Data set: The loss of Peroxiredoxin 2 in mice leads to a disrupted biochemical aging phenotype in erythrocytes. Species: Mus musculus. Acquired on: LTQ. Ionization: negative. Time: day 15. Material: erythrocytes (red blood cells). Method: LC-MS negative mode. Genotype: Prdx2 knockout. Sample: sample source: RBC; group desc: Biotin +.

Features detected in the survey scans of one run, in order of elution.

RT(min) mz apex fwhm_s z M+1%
2.01 228.9 5.0e3 12 - -
2.01 350.5 1.4e3 5 - -
2.01 132.3 5.2e3 8 - -
2.02 258.8 1.6e3 9 - -
2.02 338.4 1.4e3 6 - -
2.04 250.5 2.0e3 9 1 28
2.05 443.0 4.0e3 5 1 37
2.05 427.1 1.8e3 3 1 40
2.05 285.4 1.4e3 7 - -
2.07 328.8 2.8e3 4 - -
2.08 372.1 1.4e3 5 - -
2.10 160.2 1.9e3 10 - -
2.10 372.8 1.6e3 6 - -
2.10 325.1 1.5e3 3 - -
2.10 206.2 1.5e3 3 - -
2.11 242.4 1.4e3 4 - -
2.11 328.4 1.4e3 2 - -
2.12 222.0 2.0e3 4 - -
2.13 670.2 2.1e3 2 - -
2.13 455.3 2.5e3 3 1 43
2.13 128.1 1.5e3 5 - -
2.14 439.3 8.7e3 3 1 27
2.14 364.3 5.0e3 3 - -
2.14 939.0 3.9e3 3 1 73
2.14 623.8 3.5e3 3 - -
2.14 293.2 3.3e3 2 - -
2.14 462.3 2.5e3 2 - -
2.14 462.8 2.3e3 2 - -
2.14 940.3 1.9e3 3 - -
2.14 296.3 1.7e3 3 - -
2.14 750.3 1.7e3 2 - -
2.14 204.3 1.7e3 6 - -
2.14 306.1 1.7e3 4 - -
2.14 835.3 1.7e3 3 1 31
2.14 860.4 1.6e3 3 - -
2.14 663.9 1.6e3 3 - -
2.14 299.4 1.5e3 9 - -
2.14 286.5 1.5e3 1 - -
2.14 461.5 1.5e3 3 - -
2.14 457.3 1.4e3 2 - -
